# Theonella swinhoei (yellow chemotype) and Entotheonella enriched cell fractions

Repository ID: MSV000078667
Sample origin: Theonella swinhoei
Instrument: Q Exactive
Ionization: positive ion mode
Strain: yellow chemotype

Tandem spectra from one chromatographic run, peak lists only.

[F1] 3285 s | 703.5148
#1 (149.0234, 7)
#2 (149.1327, 4)
#3 (151.1482, 5)
#4 (157.1223, 9)
#5 (163.1482, 3)
#6 (168.0785, 7)
#7 (175.1330, 25)
#8 (177.1639, 5)
#9 (184.0734, 12)
#10 (227.2004, 31)
#11 (228.2041, 6)
#12 (233.1745, 9)
#13 (233.2257, 4)
#14 (282.2791, 3)
#15 (283.2616, 4)
#16 (285.0085, 4)
#17 (290.2838, 8)
#18 (292.2994, 7)
#19 (294.2794, 3)
#20 (297.2574, 8)
#21 (299.0612, 5)
#22 (307.2628, 4)
#23 (309.2784, 18)
#24 (310.2816, 5)
#25 (312.3258, 5)
#26 (313.2731, 4)
#27 (325.2739, 3)
#28 (355.0698, 4)
#29 (359.0295, 3)
#30 (361.2726, 4)
#31 (549.4879, 9)
#32 (550.4905, 3)
#33 (561.4872, 3)
#34 (563.5035, 100)
#35 (564.5070, 42)
#36 (565.5182, 3)

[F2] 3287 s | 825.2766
#1 (173.0595, 4)
#2 (173.1322, 12)
#3 (175.1331, 37)
#4 (176.1363, 4)
#5 (177.1638, 7)
#6 (184.0735, 100)
#7 (185.0770, 6)
#8 (189.1640, 4)
#9 (225.0427, 9)
#10 (227.2005, 27)
#11 (228.2039, 4)
#12 (233.1744, 19)
#13 (235.0957, 3)
#14 (238.0833, 5)
#15 (255.2323, 9)
#16 (259.2426, 3)
#17 (274.0949, 5)
#18 (285.0081, 3)
#19 (291.2164, 3)
#20 (299.0613, 11)
#21 (300.0608, 4)
#22 (307.2629, 17)
#23 (308.2671, 4)
#24 (313.2738, 8)
#25 (321.1714, 5)
#26 (327.2891, 7)
#27 (355.0698, 4)
#28 (359.0274, 5)
#29 (413.2676, 8)
#30 (437.1925, 4)
#31 (478.3289, 10)
#32 (490.3288, 4)
#33 (492.3453, 7)
#34 (551.5032, 5)
#35 (564.5743, 4)
#36 (565.5097, 6)

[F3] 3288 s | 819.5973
#1 (173.1325, 9)
#2 (175.1331, 21)
#3 (184.0735, 100)
#4 (185.0772, 5)
#5 (223.0635, 12)
#6 (225.0427, 21)
#7 (226.0431, 7)
#8 (227.2008, 5)
#9 (233.1745, 9)
#10 (239.0947, 14)
#11 (240.0960, 6)
#12 (255.2319, 38)
#13 (256.2355, 8)
#14 (268.9774, 6)
#15 (269.0684, 6)
#16 (283.2630, 39)
#17 (284.2665, 8)
#18 (285.0092, 29)
#19 (286.0095, 11)
#20 (287.0070, 12)
#21 (299.0616, 41)
#22 (300.0623, 18)
#23 (301.0592, 15)
#24 (307.2633, 18)
#25 (309.2782, 6)
#26 (344.9739, 6)
#27 (355.0697, 23)
#28 (356.0703, 13)
#29 (357.0685, 12)
#30 (359.0281, 29)
#31 (360.0285, 13)
#32 (361.0260, 13)
#33 (369.1520, 6)
#34 (478.3291, 11)
#35 (492.3435, 7)
#36 (551.5043, 6)

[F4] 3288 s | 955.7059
#1 (133.0860, 29)
#2 (135.1169, 15)
#3 (149.0234, 44)
#4 (167.0555, 18)
#5 (173.1324, 10)
#6 (175.1329, 15)
#7 (177.1637, 10)
#8 (184.0734, 100)
#9 (225.0429, 33)
#10 (227.2001, 16)
#11 (237.0100, 10)
#12 (239.0948, 13)
#13 (255.2327, 9)
#14 (259.2419, 10)
#15 (285.0089, 18)
#16 (299.0615, 39)
#17 (300.0619, 14)
#18 (301.0596, 9)
#19 (307.2631, 21)
#20 (355.0692, 15)
#21 (359.0286, 24)
#22 (360.0285, 9)
#23 (361.0255, 10)
#24 (409.0251, 12)
#25 (413.2675, 12)
#26 (418.9948, 10)
#27 (478.3292, 26)
#28 (490.3293, 9)
#29 (492.3455, 17)
#30 (563.4113, 98)
#31 (564.4133, 70)
#32 (565.4144, 28)
#33 (566.5524, 14)
#34 (603.5351, 49)
#35 (604.5377, 20)
#36 (651.5344, 12)

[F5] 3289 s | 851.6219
#1 (119.0858, 8)
#2 (121.1015, 10)
#3 (123.1171, 10)
#4 (133.0860, 23)
#5 (135.1170, 8)
#6 (149.0234, 49)
#7 (157.1223, 18)
#8 (167.0341, 7)
#9 (167.0556, 13)
#10 (173.1327, 8)
#11 (175.1331, 35)
#12 (184.0734, 100)
#13 (223.0631, 8)
#14 (225.0428, 18)
#15 (227.2005, 16)
#16 (233.1746, 11)
#17 (239.0939, 8)
#18 (255.2319, 14)
#19 (283.2632, 9)
#20 (285.0094, 29)
#21 (286.0091, 8)
#22 (299.0613, 37)
#23 (299.2577, 24)
#24 (300.0615, 10)
#25 (307.2627, 21)
#26 (355.0696, 27)
#27 (356.0704, 10)
#28 (359.0282, 32)
#29 (360.0282, 12)
#30 (361.0278, 7)
#31 (413.2671, 7)
#32 (454.4056, 7)
#33 (478.3296, 16)
#34 (492.3429, 11)
#35 (685.4783, 6)
#36 (703.4547, 25)

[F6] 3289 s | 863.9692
#1 (184.0733, 7)
#2 (227.2005, 41)
#3 (228.2039, 7)
#4 (255.2317, 100)
#5 (256.2348, 21)
#6 (257.2381, 2)
#7 (283.2629, 11)
#8 (284.2664, 3)
#9 (299.0613, 2)
#10 (307.2633, 2)
#11 (309.2787, 79)
#12 (310.2819, 20)
#13 (311.2581, 5)
#14 (311.2931, 44)
#15 (312.2966, 11)
#16 (454.4043, 3)

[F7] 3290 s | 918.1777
#1 (133.0861, 31)
#2 (133.1013, 8)
#3 (135.1168, 9)
#4 (137.1326, 7)
#5 (149.0234, 27)
#6 (149.1325, 9)
#7 (157.1224, 13)
#8 (167.0555, 13)
#9 (173.0597, 11)
#10 (173.1324, 17)
#11 (175.1331, 19)
#12 (177.1638, 8)
#13 (184.0734, 100)
#14 (225.0427, 33)
#15 (233.1737, 7)
#16 (239.0950, 11)
#17 (255.2322, 9)
#18 (285.0092, 13)
#19 (299.0614, 38)
#20 (300.0625, 11)
#21 (301.0007, 11)
#22 (301.0587, 7)
#23 (306.9065, 10)
#24 (307.2628, 24)
#25 (309.2786, 13)
#26 (313.2747, 7)
#27 (323.9092, 8)
#28 (344.9762, 8)
#29 (355.0689, 11)
#30 (359.0285, 21)
#31 (478.3295, 37)
#32 (479.3330, 7)
#33 (490.3290, 11)
#34 (492.3445, 16)
#35 (733.5264, 14)
#36 (734.5276, 8)

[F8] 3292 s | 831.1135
#1 (115.0757, 29)
#2 (117.0914, 34)
#3 (119.0859, 4)
#4 (121.1015, 5)
#5 (123.1171, 5)
#6 (133.0861, 10)
#7 (135.1170, 5)
#8 (149.0234, 100)
#9 (149.1326, 4)
#10 (150.0267, 7)
#11 (150.1124, 8)
#12 (157.1223, 11)
#13 (167.0340, 15)
#14 (167.0557, 4)
#15 (173.1325, 16)
#16 (175.1331, 20)
#17 (177.1638, 4)
#18 (184.0734, 33)
#19 (205.1954, 4)
#20 (225.0429, 6)
#21 (227.2005, 4)
#22 (233.1745, 7)
#23 (255.2105, 4)
#24 (259.2422, 4)
#25 (261.2577, 6)
#26 (285.0095, 6)
#27 (299.0617, 11)
#28 (307.2631, 11)
#29 (355.0693, 6)
#30 (357.2427, 6)
#31 (359.0286, 7)
#32 (363.2892, 5)
#33 (478.3294, 5)
#34 (495.2661, 5)
#35 (551.3276, 5)
#36 (683.4681, 9)

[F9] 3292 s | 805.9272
#1 (171.0054, 4)
#2 (173.1327, 4)
#3 (175.1330, 17)
#4 (184.0734, 82)
#5 (185.0769, 4)
#6 (189.0161, 6)
#7 (223.0631, 3)
#8 (225.0423, 4)
#9 (227.2003, 15)
#10 (228.2034, 2)
#11 (233.1744, 8)
#12 (255.2321, 4)
#13 (283.2631, 3)
#14 (299.0616, 6)
#15 (301.1407, 31)
#16 (302.1441, 11)
#17 (307.2629, 8)
#18 (355.0701, 2)
#19 (359.0283, 3)
#20 (395.3253, 2)
#21 (413.2660, 100)
#22 (414.2693, 60)
#23 (415.2724, 12)
#24 (478.3289, 6)
#25 (479.3326, 2)
#26 (490.3292, 2)
#27 (492.3448, 3)

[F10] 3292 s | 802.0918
#1 (113.0600, 3)
#2 (115.0757, 9)
#3 (117.0913, 11)
#4 (119.0859, 2)
#5 (133.0860, 2)
#6 (149.0234, 100)
#7 (150.0267, 27)
#8 (151.0282, 4)
#9 (157.1223, 3)
#10 (167.0339, 14)
#11 (168.0374, 3)
#12 (171.0052, 3)
#13 (175.1330, 5)
#14 (184.0733, 10)
#15 (189.0161, 5)
#16 (223.0632, 3)
#17 (225.0424, 3)
#18 (299.0612, 2)
#19 (301.1408, 25)
#20 (307.2630, 2)
#21 (413.2660, 78)
#22 (414.2688, 8)

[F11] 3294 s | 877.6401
#1 (184.0735, 71)
#2 (195.0840, 27)
#3 (223.0634, 14)
#4 (225.0428, 22)
#5 (227.2005, 90)
#6 (233.1742, 8)
#7 (239.0948, 9)
#8 (255.2318, 67)
#9 (283.2630, 39)
#10 (285.0095, 14)
#11 (299.0615, 33)
#12 (299.1097, 10)
#13 (300.0623, 10)
#14 (307.2630, 22)
#15 (309.2782, 12)
#16 (311.2942, 88)
#17 (325.2735, 13)
#18 (355.0699, 18)
#19 (359.0282, 20)
#20 (360.0287, 8)
#21 (418.9953, 10)
#22 (462.2224, 9)
#23 (478.3290, 16)
#24 (489.4106, 8)
#25 (492.3455, 8)
#26 (495.1996, 9)
#27 (518.2842, 10)
#28 (626.3423, 21)
#29 (627.3447, 13)
#30 (666.3739, 9)
#31 (682.4047, 100)
#32 (683.4084, 59)
#33 (684.4073, 19)
#34 (820.4203, 22)
#35 (821.4236, 14)
#36 (822.4231, 8)

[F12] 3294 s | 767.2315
#1 (159.1378, 2)
#2 (167.0340, 8)
#3 (171.1380, 2)
#4 (173.1328, 5)
#5 (175.1332, 23)
#6 (176.1364, 2)
#7 (184.0735, 100)
#8 (185.0780, 10)
#9 (199.1694, 3)
#10 (225.0429, 2)
#11 (227.1792, 3)
#12 (227.2008, 6)
#13 (233.1745, 10)
#14 (299.0618, 2)
#15 (301.1407, 2)
#16 (307.2633, 5)
#17 (327.2885, 2)
#18 (341.3055, 2)
#19 (395.3682, 9)
#20 (396.3721, 3)
#21 (413.2666, 8)
#22 (414.2707, 2)
#23 (478.3288, 8)
#24 (492.3452, 3)
#25 (495.2671, 3)
#26 (551.3299, 2)
#27 (551.5042, 2)
#28 (563.5040, 6)
#29 (577.5190, 8)
#30 (578.5226, 4)
#31 (579.5343, 7)
#32 (580.5368, 2)
#33 (585.4848, 6)
#34 (657.3490, 3)
